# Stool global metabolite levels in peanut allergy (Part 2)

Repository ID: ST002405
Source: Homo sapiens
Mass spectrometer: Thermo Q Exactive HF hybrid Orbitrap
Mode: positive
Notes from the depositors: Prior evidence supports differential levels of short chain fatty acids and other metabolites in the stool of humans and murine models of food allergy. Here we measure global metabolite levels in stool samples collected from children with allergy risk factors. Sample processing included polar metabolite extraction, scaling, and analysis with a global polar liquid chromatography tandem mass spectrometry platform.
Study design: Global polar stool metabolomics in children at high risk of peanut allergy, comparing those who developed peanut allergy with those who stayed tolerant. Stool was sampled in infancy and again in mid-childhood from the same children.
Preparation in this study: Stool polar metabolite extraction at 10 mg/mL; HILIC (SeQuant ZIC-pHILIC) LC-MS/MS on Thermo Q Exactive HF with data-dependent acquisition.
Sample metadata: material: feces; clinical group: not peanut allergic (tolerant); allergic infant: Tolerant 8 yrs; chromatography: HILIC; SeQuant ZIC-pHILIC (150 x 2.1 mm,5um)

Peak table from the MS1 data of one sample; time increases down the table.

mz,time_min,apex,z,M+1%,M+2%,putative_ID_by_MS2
217.1297,11.28,5.6e6,1,3,-,
203.0529,11.28,1.6e6,1,3,-,
259.1403,11.28,1.5e6,1,6,11,
239.1392,11.32,4.4e6,1,4,-,C12H19N2O3+
235.1807,11.32,9.8e5,-,-,-,
244.2021,11.35,5.7e6,1,4,-,C12H26N3O2+
218.0662,11.35,8.5e5,1,8,-,
212.0536,11.38,1.3e6,1,5,-,
291.1557,11.38,8.2e5,1,14,-,
172.0607,11.40,1.7e6,1,6,-,
190.0711,11.43,4.0e7,1,5,-,
143.0487,11.43,4.0e6,-,-,-,
206.1025,11.43,2.3e6,1,4,-,C8H16NO5+
148.0041,11.43,1.8e6,-,-,-,
167.0488,11.43,1.2e6,-,-,-,
251.0365,11.43,9.8e5,-,-,-,
269.1120,11.43,7.4e5,-,-,-,
126.0222,11.45,6.2e7,1,1,3,
182.0451,11.49,8.3e5,-,-,-,
147.0765,11.52,1.0e8,1,5,-,
130.0500,11.52,2.5e7,-,-,-,
226.0710,11.52,1.4e7,1,4,-,
189.1235,11.54,4.5e7,1,6,-,
146.0926,11.54,1.8e7,1,2,11,
132.1022,11.54,8.9e5,-,-,-,
149.5793,11.54,7.4e5,-,-,-,
225.1234,11.58,8.8e7,1,11,-,
235.1805,11.58,1.2e6,-,-,-,
190.1188,11.61,5.2e6,1,3,-,
342.1392,11.61,1.2e6,1,10,-,C12H24NO10+
91.0591,11.63,1.1e6,-,-,-,
175.0715,11.65,1.0e7,1,3,-,
202.0712,11.65,1.0e6,1,5,-,
133.0611,11.67,2.1e6,1,4,-,
161.0924,11.67,7.7e5,-,-,-,
132.0770,11.69,5.7e6,1,2,11,
276.1190,11.72,3.2e7,1,3,1,
175.1078,11.72,1.1e7,1,3,-,
84.0451,11.72,5.3e6,1,3,-,
277.1213,11.72,1.0e6,1,25,-,
148.0605,11.74,1.7e8,1,6,-,
102.0555,11.74,2.8e6,-,-,-,
154.0745,11.74,2.6e6,-,-,-,
90.0711,11.74,9.4e5,-,-,-,
90.0556,11.79,1.7e8,1,4,-,
72.0452,11.79,1.8e6,-,-,-,
148.0281,11.79,7.5e5,-,-,-,
176.0555,11.86,1.0e7,1,3,-,
104.0711,11.91,6.5e7,1,3,-,
87.0447,11.91,7.1e6,1,2,-,
86.0607,11.91,6.2e6,1,2,-,
434.1877,11.91,1.8e6,1,14,9,
188.0557,11.93,2.2e6,1,4,-,
360.1507,11.93,1.3e6,-,-,-,
118.0866,11.95,1.2e8,1,6,-,
101.0602,11.95,1.1e7,1,2,-,C5H9O2+
100.0763,11.95,8.0e6,1,2,-,
166.0713,11.98,8.5e5,-,-,-,
134.0450,12.00,4.1e7,1,2,-,
301.1494,12.00,7.5e5,1,13,-,
365.1040,12.03,1.1e6,1,20,4,
88.0400,12.06,1.6e6,-,-,-,
255.1340,12.10,1.8e7,1,5,-,C12H19N2O4+
76.0401,12.10,4.8e6,1,1,-,
219.0979,12.10,3.7e6,1,3,-,
266.1239,12.10,1.9e6,1,6,-,C10H20NO7+
256.1365,12.10,8.7e5,1,9,-,
230.1865,12.13,3.0e7,1,7,-,
365.1055,12.13,1.7e6,1,14,-,
106.0504,12.16,1.3e7,1,1,-,
118.0617,12.16,2.1e6,-,-,-,
110.0575,12.16,1.1e6,-,-,-,
291.1189,12.18,2.9e6,1,5,-,
134.0815,12.23,1.8e6,1,3,-,
164.0920,12.25,6.0e6,1,3,-,
205.1187,12.25,1.1e6,-,-,-,C8H17N2O4+
176.1032,12.30,2.0e8,1,7,-,Citrulline; C6H13N3O3 [M+H]+
113.0714,12.30,3.2e6,1,3,-,
159.0766,12.33,3.9e7,1,4,-,
198.0851,12.33,8.8e6,1,2,-,
259.1400,12.33,1.7e6,1,6,-,
177.1004,12.33,1.6e6,1,6,-,
176.1455,12.33,9.1e5,1,7,-,
162.0762,12.45,1.4e7,-,-,-,
173.1651,12.45,1.2e7,1,6,-,C9H21N2O+
189.0986,12.45,9.1e5,-,-,-,C6H13N4O3+
180.0867,12.47,2.2e7,1,5,1,
246.1562,12.49,6.8e6,1,3,6,C9H20N5O3+
176.0676,12.49,8.1e5,-,-,-,
168.0294,12.51,6.5e7,1,8,-,2;6-Pyridinedicarboxylic acid; C7H5NO4 [M+H]+
360.1501,12.51,1.2e7,1,4,1,
185.0559,12.53,2.2e6,1,3,-,C7H9N2O4+
224.1132,12.53,1.1e6,1,5,-,
204.0981,12.55,9.1e6,1,3,-,
365.1058,12.55,2.4e6,1,6,2,
190.0114,12.55,9.4e5,-,-,-,
218.1502,12.62,8.9e6,1,3,-,
244.1660,12.62,8.9e5,1,8,-,C11H22N3O3+
134.0814,12.66,1.1e7,1,3,-,
315.1553,12.66,2.3e6,1,7,-,C14H23N2O6+
